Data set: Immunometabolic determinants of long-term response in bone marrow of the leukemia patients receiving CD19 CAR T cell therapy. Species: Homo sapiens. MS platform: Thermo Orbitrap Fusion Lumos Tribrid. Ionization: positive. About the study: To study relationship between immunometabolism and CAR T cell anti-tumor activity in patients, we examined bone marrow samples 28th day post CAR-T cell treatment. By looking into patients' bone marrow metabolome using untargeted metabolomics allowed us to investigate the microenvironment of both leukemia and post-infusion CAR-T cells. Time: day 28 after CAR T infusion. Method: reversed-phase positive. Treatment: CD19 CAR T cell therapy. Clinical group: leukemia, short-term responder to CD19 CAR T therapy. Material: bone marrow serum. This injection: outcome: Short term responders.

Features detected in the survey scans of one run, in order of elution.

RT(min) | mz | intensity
10.99 | 821.1669 | 1.5e6
10.99 | 754.5224 | 1.4e6
10.99 | 236.6317 | 1.2e6
10.99 | 763.1296 | 1.2e6
10.99 | 792.0503 | 1.2e6
10.99 | 742.1156 | 1.1e6
10.99 | 244.1376 | 2.0e6
10.99 | 809.7597 | 1.8e6
10.99 | 818.5633 | 1.8e6
10.99 | 792.3492 | 1.7e6
10.99 | 780.9403 | 1.4e6
10.99 | 395.2043 | 1.3e6
10.99 | 812.7615 | 1.2e6
10.99 | 820.5635 | 9.5e5
11.00 | 124.0868 | 5.2e6
11.00 | 721.4978 | 1.7e6
11.00 | 783.3418 | 1.6e6
11.00 | 754.1236 | 1.6e6
11.00 | 838.7761 | 1.4e6
11.00 | 853.5885 | 1.3e6
11.00 | 801.1526 | 1.3e6
11.00 | 888.4102 | 1.1e6
11.00 | 316.2120 | 1.1e6
11.00 | 768.0284 | 1.1e6
11.00 | 770.0384 | 9.3e5
11.00 | 179.1068 | 9.3e5
11.01 | 897.6146 | 1.7e6
11.01 | 839.1778 | 1.6e6
11.01 | 687.4769 | 1.5e6
11.01 | 323.1467 | 1.5e6
11.01 | 762.7279 | 1.3e6
11.01 | 901.6217 | 1.2e6
11.01 | 707.0932 | 1.2e6
11.01 | 841.5772 | 1.2e6
11.01 | 888.6078 | 1.1e6
11.01 | 395.1678 | 1.1e6
11.01 | 314.1963 | 1.0e6
11.01 | 784.5403 | 1.0e6
11.02 | 955.5630 | 6.4e6
11.02 | 770.3678 | 4.9e6
11.02 | 518.3214 | 3.9e6
11.02 | 559.3969 | 3.5e6
11.02 | 346.2223 | 3.3e6
11.02 | 318.1912 | 3.0e6
11.02 | 722.3304 | 2.8e6
11.02 | 353.1571 | 2.5e6
11.02 | 390.2487 | 2.5e6
11.02 | 451.3032 | 2.4e6
11.02 | 143.9590 | 2.3e6
11.02 | 379.1917 | 2.2e6
11.02 | 517.3868 | 2.2e6
11.02 | 302.1965 | 1.8e6
11.02 | 743.5119 | 1.7e6
11.02 | 491.3714 | 1.7e6
11.02 | 100.9670 | 1.7e6
11.02 | 423.2358 | 1.6e6
11.02 | 838.5741 | 1.6e6
11.02 | 453.2094 | 1.6e6
11.02 | 425.2148 | 1.6e6
11.02 | 830.5706 | 1.6e6
11.02 | 392.2280 | 1.6e6
11.02 | 528.1207 | 1.5e6
11.02 | 418.2801 | 1.5e6
11.02 | 476.2853 | 1.4e6
11.02 | 388.2694 | 1.4e6
11.02 | 876.8005 | 1.3e6
11.02 | 309.1312 | 1.3e6
11.02 | 533.3820 | 1.3e6
11.02 | 832.5811 | 1.3e6
11.02 | 409.1837 | 1.2e6
11.02 | 351.1780 | 1.2e6
11.02 | 806.3107 | 1.2e6
11.02 | 334.2224 | 1.1e6
11.02 | 444.2956 | 1.1e6
11.02 | 437.2148 | 1.1e6
11.02 | 441.2098 | 1.1e6
11.02 | 660.4611 | 1.1e6
11.02 | 266.1386 | 1.1e6
11.02 | 383.1674 | 1.1e6
11.02 | 341.1948 | 9.7e5
11.02 | 184.0734 | 9.6e5
11.02 | 766.0292 | 9.5e5
11.02 | 101.0111 | 9.3e5
11.02 | 497.2721 | 8.5e5
11.03 | 186.9811 | 5.8e6
11.03 | 338.1657 | 4.6e6
11.03 | 178.2894 | 4.1e6
11.03 | 721.3298 | 3.7e6
11.03 | 141.9936 | 3.6e6
11.03 | 561.4123 | 3.5e6
11.03 | 477.3551 | 3.3e6
11.03 | 376.2329 | 3.1e6
11.03 | 731.5006 | 2.7e6
11.03 | 404.2644 | 2.6e6
11.03 | 587.5486 | 2.3e6
11.03 | 1004.6022 | 2.3e6
11.03 | 381.1884 | 2.1e6
11.03 | 383.2042 | 2.1e6
11.03 | 850.5853 | 1.9e6
11.03 | 162.9674 | 1.8e6
